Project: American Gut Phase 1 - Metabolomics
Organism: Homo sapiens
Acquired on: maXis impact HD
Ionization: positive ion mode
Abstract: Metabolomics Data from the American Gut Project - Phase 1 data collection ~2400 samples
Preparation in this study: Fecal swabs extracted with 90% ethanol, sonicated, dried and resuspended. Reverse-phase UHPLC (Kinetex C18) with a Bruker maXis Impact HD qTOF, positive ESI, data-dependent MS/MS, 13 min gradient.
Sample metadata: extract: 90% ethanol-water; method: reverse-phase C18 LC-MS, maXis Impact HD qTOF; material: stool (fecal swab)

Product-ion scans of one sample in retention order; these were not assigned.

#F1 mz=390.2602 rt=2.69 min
strong (>30%): 89.060 133.086 371.228
medium (5-30%): 177.112 221.138 372.232 388.255
weak (<5%): 90.064 134.090 205.092 265.165 283.175 327.202 373.233

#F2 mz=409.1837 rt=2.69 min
strong (>30%): 407.189 409.183
weak (<5%): 207.053 233.071 251.084 277.101 319.136 364.167 365.155

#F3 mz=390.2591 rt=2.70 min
strong (>30%): 89.060 133.086 371.228
medium (5-30%): 177.112 205.092 221.138 372.231 388.254
weak (<5%): 134.090 283.176 327.200 373.233

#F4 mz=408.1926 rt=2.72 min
strong (>30%): 349.184 408.193
medium (5-30%): 350.185

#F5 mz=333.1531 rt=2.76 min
strong (>30%): 333.152
medium (5-30%): 317.146 331.177
weak (<5%): 86.096 136.072 160.077 162.105 165.106 166.091 225.142 231.051 233.139 259.113 275.144 280.126 286.133 331.095 331.211

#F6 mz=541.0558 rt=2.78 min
strong (>30%): 156.011 271.032
medium (5-30%): 157.015 272.035 273.029
weak (<5%): 108.044 116.027

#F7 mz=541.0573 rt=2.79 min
strong (>30%): 156.012 271.032
medium (5-30%): 272.035 273.027
weak (<5%): 108.043 116.030 157.016 158.008 539.273

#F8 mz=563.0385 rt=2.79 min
strong (>30%): 293.014
medium (5-30%): 89.061 271.031 272.032 273.040 294.018 295.006 300.105 311.019 329.155 549.260
weak (<5%): 217.108 292.105 294.040 326.985 386.163 389.145 548.039

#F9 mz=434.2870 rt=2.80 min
strong (>30%): 89.060 133.086 415.254 432.281
medium (5-30%): 177.112 221.140 227.105 416.258
weak (<5%): 134.090 178.115 265.166 327.201 371.229 417.262 434.286

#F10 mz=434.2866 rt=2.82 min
strong (>30%): 89.060 133.086 415.254
medium (5-30%): 177.112 221.139 416.257 432.281
weak (<5%): 134.090 227.104 265.165 309.191 327.202 371.228 417.258

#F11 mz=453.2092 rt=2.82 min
strong (>30%): 451.215
medium (5-30%): 393.211 453.213
weak (<5%): 394.212

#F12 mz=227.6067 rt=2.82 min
strong (>30%): 161.064 183.079 189.043 205.092 207.055
medium (5-30%): 89.064 126.045 139.054 145.016 152.061 163.027 174.073 181.040 196.089 206.095 208.095 225.070 226.100

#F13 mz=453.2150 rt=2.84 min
strong (>30%): 451.215
medium (5-30%): 393.210 453.216
weak (<5%): 394.212

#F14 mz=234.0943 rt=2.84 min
strong (>30%): 161.065 234.095
medium (5-30%): 139.053 145.020 148.056 168.052 174.075 183.081 196.083 205.091
weak (<5%): 118.997 159.048 160.873 177.053 184.964 189.047 205.014 221.066

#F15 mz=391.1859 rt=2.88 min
strong (>30%): 391.190
medium (5-30%): 273.124 291.136 389.177
weak (<5%): 108.048 127.091 133.085 149.023 164.075 173.070 185.054 211.086 241.136 245.126 274.127 275.132 361.174 389.256

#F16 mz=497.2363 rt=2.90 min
strong (>30%): 495.242 497.235
weak (<5%): 136.062 451.223

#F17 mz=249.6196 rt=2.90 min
strong (>30%): 183.080 189.043 205.092 207.054 227.105 233.070
medium (5-30%): 139.051 145.017 161.066 163.028 174.072 181.039 208.059 218.099 225.065 234.074

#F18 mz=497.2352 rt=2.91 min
strong (>30%): 495.242 497.236
weak (<5%): 437.234 438.237

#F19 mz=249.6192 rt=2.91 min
strong (>30%): 183.080 205.092 227.105
medium (5-30%): 139.052 145.018 160.057 161.065 163.028 174.073 181.041 189.044 207.054 208.058 218.096 231.054 233.069
weak (<5%): 196.086 228.109

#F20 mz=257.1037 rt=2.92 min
strong (>30%): 147.039 205.014 249.040 257.103
medium (5-30%): 126.023 138.034 139.032 160.042 160.990 177.994 179.000 182.059 183.080 204.072 205.087 222.022 237.089 240.194

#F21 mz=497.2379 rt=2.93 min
strong (>30%): 495.241
medium (5-30%): 437.237 497.239
weak (<5%): 438.239

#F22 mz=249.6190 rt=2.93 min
strong (>30%): 145.017 189.044 205.090 227.106 233.068
medium (5-30%): 89.062 119.049 139.052 146.017 161.065 163.028 174.073 183.079 196.091 207.055
weak (<5%): 118.998 181.047 215.063

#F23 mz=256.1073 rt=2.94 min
strong (>30%): 256.108
medium (5-30%): 139.048 146.044 152.060 160.045 161.066 168.057 177.045 183.078 189.040 196.083 204.072 205.090 207.055 227.100 233.070 247.091
weak (<5%): 174.073

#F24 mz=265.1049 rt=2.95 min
strong (>30%): 265.106
medium (5-30%): 120.073 136.931 140.076 145.024 154.027 177.059 182.060 189.050 197.044 204.071 207.072 218.081 219.057 231.033 242.081 249.044 249.112

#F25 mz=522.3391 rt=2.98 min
strong (>30%): 89.060 133.086 503.307 520.333
medium (5-30%): 177.112 221.138 504.310 505.310 522.338
weak (<5%): 87.044 134.090 265.164 309.190 353.218 459.281

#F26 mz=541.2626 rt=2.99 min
strong (>30%): 539.267 541.263
weak (<5%): 125.053 133.088 164.072 182.082 183.091 271.132 437.245

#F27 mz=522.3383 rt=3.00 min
strong (>30%): 89.060 133.086 503.306 520.333
medium (5-30%): 177.113 221.138 271.131 504.310 505.313
weak (<5%): 87.045 134.089 265.165 309.191 353.217 415.257 459.279 522.338

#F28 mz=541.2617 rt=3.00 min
strong (>30%): 539.268 541.263
weak (<5%): 182.082 271.129

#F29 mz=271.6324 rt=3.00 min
strong (>30%): 227.104 233.071 249.118 251.081
medium (5-30%): 139.053 145.017 152.059 161.065 163.029 174.074 183.078 189.043 196.085 205.091 207.054 218.102 240.113
weak (<5%): 225.066

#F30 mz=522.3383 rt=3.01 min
strong (>30%): 89.060 133.086 503.306 520.333
medium (5-30%): 177.112 221.138 504.310 522.337
weak (<5%): 87.045 131.070 134.090 265.165 271.132 309.193 415.253 459.281 505.312

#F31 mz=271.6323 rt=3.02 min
strong (>30%): 207.053 227.103 249.117 251.081
medium (5-30%): 139.054 145.019 156.014 161.064 163.028 174.077 183.077 183.101 189.043 196.087 205.089 218.098 231.052 233.070

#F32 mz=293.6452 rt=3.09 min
strong (>30%): 189.045 207.054 233.071 251.080 271.131 277.095
medium (5-30%): 89.058 145.017 161.064 163.029 174.074 182.070 183.077 196.086 218.100 227.105 240.114 249.119

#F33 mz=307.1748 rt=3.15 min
strong (>30%): 89.060 133.086 144.076 166.092 307.170
medium (5-30%): 87.046 134.092 164.072 177.113 188.102 221.139
weak (<5%): 80.056 122.059 152.073 175.061 178.116 219.085 245.054

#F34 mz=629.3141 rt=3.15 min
strong (>30%): 627.320 629.315
weak (<5%): 315.165 627.221

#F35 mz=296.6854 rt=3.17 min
strong (>30%): 89.060 133.086 155.100 177.113
medium (5-30%): 80.055 102.068 111.072 124.080 199.126 221.138
weak (<5%): 87.044 90.063 107.072 134.088 142.092 146.094 168.104 178.117

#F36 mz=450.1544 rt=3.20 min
strong (>30%): 450.154
medium (5-30%): 224.074 268.098 297.114 406.163 432.150 433.143 448.219
weak (<5%): 131.048 133.087 166.092 233.062 243.090 265.090 281.075 356.092 404.143 448.177

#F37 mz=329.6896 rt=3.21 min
strong (>30%): 89.060 133.086 144.077 166.091 177.112 188.104
medium (5-30%): 90.065 175.097 210.116 221.139
weak (<5%): 153.082 178.112 193.070 217.100 232.127 265.167 283.178 287.149

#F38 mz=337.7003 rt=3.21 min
strong (>30%): 89.060 133.086 144.077 166.091 177.114 188.104
medium (5-30%): 145.017 161.066 163.028 189.044 207.054 210.119 233.070 251.080 277.097 315.156 315.663 329.184

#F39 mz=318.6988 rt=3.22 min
strong (>30%): 89.060 133.086 177.112
medium (5-30%): 80.056 90.063 102.068 111.075 124.081 146.094 155.099 199.126 221.139
weak (<5%): 87.045 107.070 134.090 168.110 265.165

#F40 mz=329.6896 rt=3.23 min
strong (>30%): 89.060 133.086 144.078 166.091
medium (5-30%): 90.064 122.064 134.089 177.114 188.104 210.118 221.138
weak (<5%): 167.094 175.094 178.114 265.166 283.171 287.145 329.687

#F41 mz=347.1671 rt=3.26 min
strong (>30%): 347.165
medium (5-30%): 89.060 147.039 199.133 277.089 295.096 345.157
weak (<5%): 122.088 133.089 195.052 199.098 212.043 213.102 218.109 259.037 266.081 313.095 345.663

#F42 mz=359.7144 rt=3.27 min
strong (>30%): 89.060 133.086 144.079 166.090 177.113 188.104 351.201
medium (5-30%): 189.047 210.118 221.139 232.130 233.070 240.112 254.148 277.096 337.170 337.675 351.703

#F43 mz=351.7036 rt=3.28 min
strong (>30%): 89.060 133.086 144.078 166.090 188.104
medium (5-30%): 90.063 122.064 134.090 177.113 210.116 221.138 232.130
weak (<5%): 87.044 145.083 178.117 217.105 283.171 287.152

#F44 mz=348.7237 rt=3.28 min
strong (>30%): 89.060 133.087 177.113
medium (5-30%): 80.055 102.068 124.082 144.077 146.095 155.100 166.091 188.105 199.127 221.139 340.210 340.713
weak (<5%): 87.044 134.090 175.098

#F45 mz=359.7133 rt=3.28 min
strong (>30%): 89.060 133.086 144.078 166.091 177.113 188.103 351.200
medium (5-30%): 90.063 134.091 189.042 210.116 221.138 232.131 254.145 277.098 337.170 351.701 352.203

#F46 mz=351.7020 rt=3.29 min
strong (>30%): 89.060 133.086 144.078 166.091 188.104
medium (5-30%): 177.112 210.118 221.138
weak (<5%): 90.064 122.064 131.072 134.091 175.095 199.089 232.130 265.166 283.175 287.146

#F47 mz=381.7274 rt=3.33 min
strong (>30%): 89.060 133.086 144.078 166.091 177.114 188.104 210.118 373.215
medium (5-30%): 134.092 155.100 199.126 221.140 232.130 254.145 362.223 362.727 373.717 374.214

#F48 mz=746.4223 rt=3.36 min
strong (>30%): 746.423
weak (<5%): 133.086 725.440 742.462 743.469

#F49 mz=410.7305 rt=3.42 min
strong (>30%): 89.059 103.040 133.085 166.092 177.111 188.103 195.094 217.104 393.211 402.213
medium (5-30%): 147.066 173.081 199.131 207.121 210.120 233.065 239.120 254.142

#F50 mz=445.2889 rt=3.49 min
strong (>30%): 89.060 133.086 166.089 177.113 221.139 428.259 439.253 443.234
medium (5-30%): 144.078 155.101 188.106 210.119 232.135 243.152 254.142 436.779 437.275 443.745

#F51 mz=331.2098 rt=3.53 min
strong (>30%): 329.195 331.209
medium (5-30%): 329.149
weak (<5%): 142.065 169.147 171.097 172.107 207.082 215.075 227.211 228.198 248.090 255.112 257.099 286.173 286.286 295.096 301.119

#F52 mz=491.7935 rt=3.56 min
strong (>30%): 89.061 133.085 144.077 177.113 188.103 210.117 232.132 483.282 483.786
medium (5-30%): 134.092 166.091 199.124 221.141 222.139 254.136 265.164 472.288 480.799

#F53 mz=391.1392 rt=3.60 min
strong (>30%): 271.095 313.111 355.118
medium (5-30%): 211.072 239.071 266.053 281.079 285.110 314.110 337.097 356.120 373.128
weak (<5%): 133.087 242.093 253.085 283.098 355.074 389.192

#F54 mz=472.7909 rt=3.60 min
strong (>30%): 89.060 133.086 177.112
medium (5-30%): 80.055 87.046 90.063 102.069 124.082 131.072 146.099 155.100 175.096 178.119 199.127 221.140 243.151 391.074 471.162

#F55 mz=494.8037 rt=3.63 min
strong (>30%): 89.060 133.086 177.113 221.140
medium (5-30%): 80.055 87.043 102.069 124.080 131.074 134.089 155.101 166.088 168.108 178.121 199.126 212.144 243.152 398.339

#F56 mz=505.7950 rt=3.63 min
strong (>30%): 89.061 133.086 177.113
medium (5-30%): 80.056 87.046 90.065 124.088 131.068 144.078 155.100 166.091 175.100 188.102 210.119 221.140 232.130 243.146 265.166

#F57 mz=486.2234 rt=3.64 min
strong (>30%): 345.145 349.142
medium (5-30%): 133.085 138.093 168.065 182.083 199.122 271.112 350.139 486.222
weak (<5%): 89.061 103.041 124.077 159.117 226.116 289.122 346.145 389.050

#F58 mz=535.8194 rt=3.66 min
strong (>30%): 89.061 133.086 166.089 177.113 188.103 232.132 527.307 527.807 535.817
medium (5-30%): 144.077 210.117 221.143 254.143 265.161 298.170 524.826 525.332 533.838

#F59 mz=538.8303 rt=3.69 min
strong (>30%): 89.061 133.087 177.113 199.123 221.138
medium (5-30%): 80.055 87.043 90.063 102.066 117.092 124.080 131.071 146.094 155.103 219.123 243.151 265.169 537.330

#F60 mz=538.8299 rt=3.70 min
strong (>30%): 89.060 133.086 177.112 199.126 221.138
medium (5-30%): 80.055 87.046 124.082 134.089 155.100 168.108 175.094 180.103 241.136 243.153 265.169 357.206 531.815
